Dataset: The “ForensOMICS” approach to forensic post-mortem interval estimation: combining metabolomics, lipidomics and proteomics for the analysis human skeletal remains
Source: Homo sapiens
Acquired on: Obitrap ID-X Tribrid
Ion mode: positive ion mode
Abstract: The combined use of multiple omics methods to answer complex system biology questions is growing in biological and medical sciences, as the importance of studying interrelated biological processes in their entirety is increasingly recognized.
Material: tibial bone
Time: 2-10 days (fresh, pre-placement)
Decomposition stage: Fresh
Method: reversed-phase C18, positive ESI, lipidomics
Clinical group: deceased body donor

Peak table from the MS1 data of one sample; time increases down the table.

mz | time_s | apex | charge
637.1166 | 633 | 9.7e5 | -
370.3569 | 633 | 9.3e5 | -
841.5253 | 633 | 7.9e5 | -
1054.2990 | 633 | 7.4e5 | 1
523.3370 | 633 | 6.1e5 | -
577.3683 | 633 | 5.6e5 | -
1080.8000 | 634 | 3.3e6 | -
845.7246 | 634 | 2.4e6 | 1
964.7162 | 634 | 2.3e6 | 1
844.0869 | 634 | 2.2e6 | -
1184.8475 | 634 | 2.1e6 | -
946.1554 | 634 | 1.8e6 | -
880.6176 | 634 | 1.8e6 | -
865.5983 | 634 | 1.7e6 | -
874.7515 | 634 | 1.5e6 | -
902.6298 | 634 | 1.4e6 | -
900.7678 | 634 | 1.1e6 | 1
665.9228 | 634 | 9.3e5 | -
1126.8331 | 634 | 7.9e5 | -
664.6058 | 634 | 6.9e5 | -
727.6257 | 634 | 5.7e5 | -
852.7674 | 634 | 5.6e5 | -
581.7048 | 635 | 6.3e5 | 3
506.3953 | 635 | 5.5e5 | -
651.4576 | 635 | 9.3e5 | -
841.6907 | 635 | 8.1e5 | -
537.6781 | 636 | 6.8e5 | -
948.8237 | 637 | 2.2e6 | 1
844.5888 | 637 | 1.2e6 | -
790.6918 | 637 | 1.1e6 | 1
628.5010 | 637 | 8.5e5 | -
925.7487 | 637 | 7.9e5 | -
967.8129 | 637 | 6.7e5 | -
845.0906 | 637 | 5.8e5 | -
867.7059 | 637 | 1.5e6 | 1
986.8388 | 637 | 9.9e5 | 1
519.7131 | 637 | 6.5e5 | -
554.3949 | 638 | 6.3e5 | -
663.5731 | 639 | 3.7e6 | 1
788.6782 | 639 | 2.6e6 | 1
708.6312 | 639 | 1.9e6 | 1
878.7820 | 639 | 1.9e6 | -
816.7081 | 639 | 6.9e5 | 1
664.6623 | 639 | 6.7e5 | -
981.8219 | 639 | 6.2e5 | -
946.8045 | 639 | 1.5e6 | 1
539.3857 | 639 | 9.8e5 | -
990.1817 | 640 | 6.8e5 | -
596.3801 | 641 | 6.2e5 | -
478.9769 | 641 | 5.9e5 | -
904.7980 | 642 | 2.6e6 | 1
814.6939 | 642 | 1.6e6 | 1
974.8390 | 642 | 1.4e6 | -
879.7863 | 642 | 1.0e6 | -
929.7226 | 642 | 6.4e5 | 1
1186.8533 | 642 | 5.9e5 | -
887.7334 | 643 | 1.4e6 | -
868.7904 | 645 | 7.4e5 | -
799.5595 | 645 | 3.8e6 | -
919.7369 | 645 | 2.5e6 | -
1008.7441 | 645 | 2.4e6 | -
1096.7950 | 645 | 2.1e6 | -
1125.8302 | 645 | 2.0e6 | -
887.6123 | 645 | 1.3e6 | -
817.6460 | 645 | 1.3e6 | -
902.6307 | 645 | 1.1e6 | -
1185.8521 | 645 | 1.1e6 | -
965.7206 | 645 | 1.1e6 | -
729.5943 | 645 | 8.0e5 | -
1170.8593 | 645 | 7.5e5 | -
910.6287 | 645 | 7.1e5 | -
972.8245 | 645 | 6.6e5 | -
931.6377 | 645 | 6.1e5 | -
896.8180 | 646 | 6.2e5 | -
745.5893 | 646 | 5.6e5 | -
820.6005 | 646 | 5.6e5 | -
567.3638 | 646 | 6.1e5 | -
884.7830 | 647 | 3.3e6 | 1
930.8138 | 647 | 7.7e5 | -
724.6473 | 647 | 1.3e6 | 1
750.6625 | 647 | 1.3e6 | 1
504.3691 | 649 | 8.3e5 | -
920.7412 | 649 | 1.7e6 | -
895.8125 | 650 | 2.9e6 | -
1184.8477 | 650 | 1.7e6 | -
854.7460 | 650 | 1.5e6 | -
601.5210 | 650 | 1.3e6 | -
984.8258 | 650 | 1.1e6 | -
877.7708 | 650 | 1.1e6 | -
539.7200 | 650 | 9.1e5 | -
789.6150 | 650 | 7.8e5 | -
931.8168 | 650 | 7.5e5 | -
666.4690 | 650 | 7.3e5 | -
955.7378 | 650 | 7.2e5 | 1
968.8278 | 650 | 6.8e5 | -
564.0736 | 650 | 6.8e5 | -
966.7847 | 650 | 6.7e5 | -
850.7514 | 650 | 6.6e5 | 1
596.3801 | 650 | 5.6e5 | -
1129.3179 | 652 | 7.6e5 | 1
988.8553 | 652 | 2.1e6 | 1
965.7813 | 653 | 9.5e5 | -
874.7878 | 654 | 9.8e5 | 1
1128.3183 | 654 | 6.3e5 | -
602.5243 | 654 | 5.7e5 | -
840.7095 | 656 | 8.3e5 | -
567.3637 | 656 | 6.4e5 | 3
900.8053 | 656 | 6.2e5 | -
842.7452 | 657 | 1.1e6 | -
717.6022 | 657 | 7.4e5 | -
563.7389 | 659 | 1.1e6 | -
843.7487 | 659 | 8.8e5 | -
624.9585 | 659 | 7.6e5 | -
882.7199 | 659 | 2.1e6 | 1
873.7160 | 659 | 1.9e6 | 1
950.8383 | 659 | 1.4e6 | 1
578.4147 | 659 | 1.2e6 | -
856.7038 | 659 | 1.1e6 | 1
491.8778 | 659 | 1.1e6 | -
665.7983 | 659 | 1.0e6 | 3
899.7305 | 659 | 9.4e5 | 1
757.0377 | 659 | 8.8e5 | -
874.7585 | 659 | 7.4e5 | -
808.7037 | 659 | 6.7e5 | -
598.4209 | 659 | 6.6e5 | -
973.8638 | 659 | 6.4e5 | -
838.7507 | 660 | 3.0e6 | 1
743.6179 | 660 | 2.1e6 | 1
548.7295 | 660 | 1.7e6 | -
866.0997 | 660 | 1.6e6 | 2
636.4477 | 660 | 1.6e6 | -
539.0511 | 660 | 1.6e6 | -
607.4313 | 660 | 1.6e6 | -
660.9878 | 660 | 1.5e6 | -
861.6712 | 660 | 1.4e6 | -
822.5759 | 660 | 1.3e6 | -
508.3272 | 660 | 1.2e6 | -
924.6436 | 660 | 1.1e6 | -
775.9883 | 660 | 1.0e6 | -
731.9618 | 660 | 9.3e5 | -
627.1038 | 660 | 7.6e5 | -
672.5280 | 660 | 7.5e5 | -
538.0127 | 660 | 7.4e5 | -
554.3949 | 660 | 6.9e5 | -
685.5675 | 660 | 6.5e5 | -
408.3701 | 660 | 5.8e5 | -
469.8644 | 660 | 5.8e5 | -
678.6777 | 660 | 5.5e5 | -
769.6336 | 660 | 2.2e6 | 1
910.7493 | 663 | 8.2e5 | -
869.7219 | 664 | 3.0e6 | 1
795.6493 | 664 | 2.2e6 | 1
949.8283 | 664 | 1.2e6 | -
908.7361 | 664 | 1.2e6 | 1
906.8133 | 664 | 1.1e6 | 1
621.8963 | 664 | 6.0e5 | -
970.8443 | 664 | 8.3e5 | 1
881.1191 | 666 | 6.4e5 | -
945.6536 | 666 | 1.2e6 | -
1141.8252 | 666 | 9.8e5 | -
972.8595 | 666 | 7.9e5 | -
821.6651 | 667 | 2.1e6 | 1
948.8242 | 667 | 1.9e6 | -
976.8544 | 667 | 1.8e6 | 1
974.8405 | 667 | 1.7e6 | 1
1002.8713 | 667 | 1.1e6 | 1
900.7745 | 667 | 8.6e5 | -
953.7804 | 667 | 6.5e5 | -
912.8160 | 668 | 8.0e5 | -
989.6796 | 669 | 5.7e5 | -
910.8083 | 670 | 4.1e6 | 1
941.7807 | 670 | 2.9e6 | -
915.7660 | 670 | 9.4e5 | -
932.8287 | 670 | 9.2e5 | -
991.8752 | 670 | 7.1e5 | -
978.8669 | 670 | 5.8e5 | -
872.7635 | 670 | 7.9e5 | -
493.9869 | 671 | 6.0e5 | -
627.7728 | 671 | 5.9e5 | -
548.3952 | 671 | 2.2e6 | -
622.1069 | 671 | 1.7e6 | -
583.4119 | 671 | 1.4e6 | -
636.7823 | 671 | 1.3e6 | -
552.3538 | 671 | 1.0e6 | -
847.6803 | 671 | 1.0e6 | 1
523.0028 | 671 | 1.0e6 | -
607.7657 | 671 | 9.3e5 | -
596.3800 | 671 | 6.9e5 | -
602.9460 | 671 | 6.6e5 | -
367.3378 | 671 | 5.6e5 | -
870.7546 | 672 | 3.4e6 | 1
752.6781 | 672 | 1.4e6 | 1
877.6671 | 672 | 9.9e5 | -
537.6783 | 672 | 8.9e5 | -
598.0874 | 673 | 9.5e5 | -
469.3627 | 673 | 9.1e5 | -
509.7004 | 673 | 8.8e5 | -
942.7836 | 674 | 1.5e6 | 1
780.7069 | 674 | 8.4e5 | -
967.7975 | 674 | 8.2e5 | 1
873.6958 | 674 | 8.2e5 | 1
519.7130 | 674 | 7.2e5 | -
504.3692 | 674 | 6.1e5 | -
419.3176 | 675 | 6.4e5 | -
513.3889 | 677 | 3.0e6 | 2
778.6940 | 677 | 2.5e6 | 1
483.3784 | 677 | 2.3e6 | 2
491.3762 | 677 | 2.3e6 | -
572.4338 | 677 | 2.0e6 | 2
550.4205 | 677 | 2.0e6 | -
592.4214 | 677 | 2.0e6 | 3
607.0969 | 677 | 1.8e6 | -
806.7235 | 677 | 1.7e6 | 1
621.7723 | 677 | 1.5e6 | -
549.0640 | 677 | 1.4e6 | -
539.3859 | 677 | 1.3e6 | -
887.6120 | 677 | 1.2e6 | -
735.0251 | 677 | 1.2e6 | -
710.6467 | 677 | 1.1e6 | -
612.7628 | 677 | 1.1e6 | -
616.9615 | 677 | 1.1e6 | -
637.1168 | 677 | 1.0e6 | -
524.7106 | 677 | 1.0e6 | -
878.7823 | 677 | 9.5e5 | 1
627.4384 | 677 | 8.7e5 | -
859.1056 | 677 | 8.5e5 | -
567.0288 | 677 | 8.2e5 | -
932.1392 | 677 | 8.0e5 | -
898.7723 | 677 | 6.7e5 | -
625.7308 | 677 | 6.6e5 | -
506.3946 | 677 | 6.5e5 | -
771.5547 | 677 | 5.9e5 | -
910.6283 | 677 | 5.6e5 | -
804.7094 | 677 | 2.7e6 | 1
949.8643 | 677 | 2.6e6 | 1
896.7662 | 677 | 2.6e6 | -
925.7850 | 677 | 2.3e6 | -
922.7768 | 677 | 2.2e6 | -
563.0703 | 677 | 2.2e6 | -
533.7197 | 677 | 2.1e6 | 3
832.7403 | 677 | 1.7e6 | 1
858.7198 | 677 | 1.5e6 | 1
990.8709 | 677 | 1.2e6 | -
554.0611 | 677 | 1.2e6 | -
923.8469 | 677 | 1.1e6 | -
886.7493 | 677 | 1.1e6 | 1
519.3787 | 677 | 1.0e6 | -
904.7980 | 677 | 9.3e5 | -
690.9986 | 677 | 9.1e5 | -
493.6526 | 677 | 8.8e5 | -
933.8331 | 677 | 7.9e5 | -
569.0706 | 677 | 7.5e5 | -
582.0391 | 677 | 7.1e5 | -
523.3375 | 677 | 7.0e5 | -
899.7119 | 677 | 6.9e5 | -
641.7795 | 677 | 6.6e5 | -
974.8768 | 677 | 6.5e5 | -
611.0554 | 677 | 5.5e5 | 3
563.4047 | 681 | 1.9e6 | -
519.0444 | 681 | 1.7e6 | -
950.8009 | 681 | 8.5e5 | 1
708.5136 | 681 | 8.1e5 | -
948.7891 | 681 | 7.7e5 | 1
948.8596 | 681 | 3.9e6 | -
524.3762 | 681 | 1.3e6 | -
926.7886 | 681 | 1.2e6 | -
830.7252 | 681 | 1.1e6 | 1
695.1497 | 681 | 6.2e5 | -
885.7904 | 681 | 5.6e5 | -
504.7040 | 683 | 5.9e5 | -
912.7644 | 686 | 2.4e6 | 1
938.7824 | 686 | 1.3e6 | 1
856.7405 | 686 | 8.2e5 | -
884.7356 | 686 | 3.0e6 | 1
911.7547 | 686 | 2.3e6 | -
745.6340 | 686 | 1.3e6 | 1
680.8085 | 686 | 6.4e5 | -
808.7405 | 686 | 6.4e5 | -
924.8250 | 687 | 6.2e5 | -
910.7516 | 688 | 3.1e6 | -
866.7822 | 689 | 3.3e6 | 1
666.1336 | 689 | 6.8e5 | -
924.7736 | 689 | 1.9e6 | -
510.0351 | 690 | 6.9e5 | -
923.7708 | 691 | 3.5e6 | -
921.6933 | 691 | 1.3e6 | -
920.7719 | 691 | 1.2e6 | -
583.0774 | 691 | 1.1e6 | -
583.7463 | 691 | 1.0e6 | -
860.7712 | 691 | 9.1e5 | 1
612.5063 | 691 | 8.6e5 | -
779.0516 | 691 | 7.2e5 | -
681.1436 | 691 | 6.6e5 | -
906.7012 | 691 | 6.3e5 | -
550.9220 | 691 | 6.3e5 | -
745.5900 | 691 | 5.8e5 | -
577.3688 | 691 | 5.6e5 | 2
839.6535 | 691 | 6.3e5 | 1
553.7269 | 694 | 1.1e6 | -
596.3801 | 694 | 6.3e5 | -
865.6689 | 696 | 7.2e5 | 1
598.4209 | 696 | 6.3e5 | -
804.7818 | 696 | 7.8e5 | 1
877.7185 | 698 | 1.1e6 | -
900.7942 | 698 | 3.9e6 | 1
891.6836 | 698 | 6.0e5 | 1
868.7408 | 698 | 5.7e5 | -
1124.8274 | 700 | 3.8e6 | 1
1168.8534 | 700 | 3.5e6 | 1
702.5385 | 700 | 3.4e6 | 1
1008.7433 | 700 | 3.0e6 | 1
1096.7959 | 700 | 2.6e6 | 1
1052.7698 | 700 | 2.6e6 | -
1081.8042 | 700 | 2.4e6 | -
644.4966 | 700 | 2.3e6 | 1
746.5649 | 700 | 2.2e6 | -
728.5906 | 700 | 2.1e6 | 1
1184.8487 | 700 | 2.1e6 | 1
861.6724 | 700 | 1.9e6 | 1
688.5229 | 700 | 1.8e6 | 1
744.5855 | 700 | 1.7e6 | 1
615.4881 | 700 | 1.6e6 | -
921.6936 | 700 | 1.4e6 | -
659.5155 | 700 | 1.4e6 | 1
965.7200 | 700 | 1.3e6 | -
1141.8257 | 700 | 1.3e6 | 1
700.5595 | 700 | 1.2e6 | 1
483.4106 | 700 | 1.2e6 | -
732.5488 | 700 | 1.1e6 | -
834.6172 | 700 | 1.1e6 | -
945.6542 | 700 | 1.0e6 | 2
513.4210 | 700 | 1.0e6 | -
637.1167 | 700 | 9.9e5 | -
601.4728 | 700 | 9.6e5 | -
967.6671 | 700 | 9.5e5 | 1
557.4462 | 700 | 9.3e5 | -
909.6247 | 700 | 9.0e5 | -
1038.7801 | 700 | 8.4e5 | -
672.5288 | 700 | 8.1e5 | -
685.5674 | 700 | 7.8e5 | -
363.3122 | 700 | 7.0e5 | -
664.4621 | 700 | 6.5e5 | -
906.7013 | 700 | 6.5e5 | -
614.4518 | 700 | 6.4e5 | -
552.4850 | 700 | 6.2e5 | -
641.5416 | 700 | 6.1e5 | -
749.5421 | 700 | 5.9e5 | -
801.0640 | 700 | 5.9e5 | -
504.3693 | 700 | 5.9e5 | -
932.6414 | 700 | 5.5e5 | -
1054.7744 | 700 | 5.5e5 | -
579.9297 | 700 | 3.1e6 | -
651.7921 | 700 | 6.9e5 | -
912.8031 | 700 | 5.9e5 | 1
478.9767 | 700 | 5.9e5 | -
695.4845 | 701 | 6.3e5 | -
901.7272 | 701 | 4.0e6 | 1
920.7719 | 701 | 1.9e6 | 1
568.7364 | 701 | 1.2e6 | -
809.7425 | 701 | 1.1e6 | 1
780.7096 | 702 | 3.6e6 | 1
754.6939 | 702 | 7.6e5 | 1
835.7587 | 703 | 2.1e6 | 1
785.6650 | 703 | 6.3e5 | 1
811.6805 | 704 | 1.3e6 | 1
946.7903 | 704 | 6.1e5 | -
469.8644 | 704 | 5.6e5 | -
837.6959 | 705 | 1.8e6 | 1
886.7506 | 705 | 3.2e6 | 1
912.7664 | 706 | 2.7e6 | 1
914.7801 | 706 | 1.9e6 | 1
940.7976 | 706 | 1.2e6 | 1
952.8187 | 706 | 9.5e5 | 1
891.7048 | 706 | 6.8e5 | 1
493.6524 | 706 | 6.6e5 | -
917.7200 | 706 | 6.3e5 | 1
955.7598 | 708 | 5.6e5 | -
728.6607 | 708 | 9.9e5 | 1
651.1231 | 708 | 9.5e5 | -
567.3633 | 708 | 7.5e5 | -
514.3924 | 708 | 6.9e5 | -
504.7035 | 708 | 6.2e5 | -
886.7862 | 709 | 3.8e6 | 1
863.7113 | 709 | 1.7e6 | 1
884.7717 | 709 | 2.7e6 | 1
889.7265 | 709 | 6.9e5 | 1
912.8035 | 710 | 1.4e6 | 1
700.6293 | 711 | 1.1e6 | 1
927.7426 | 713 | 1.1e6 | 1
948.8028 | 713 | 1.0e6 | 1
950.8173 | 713 | 2.8e6 | 1
918.8125 | 713 | 1.4e6 | -
539.3858 | 713 | 9.9e5 | 3
552.3535 | 714 | 8.2e5 | -
593.0901 | 715 | 1.4e6 | -
825.7657 | 715 | 9.6e5 | -
801.6868 | 715 | 9.2e5 | -
519.7126 | 715 | 9.1e5 | -
841.6701 | 715 | 6.8e5 | 1
836.7702 | 715 | 6.5e5 | -
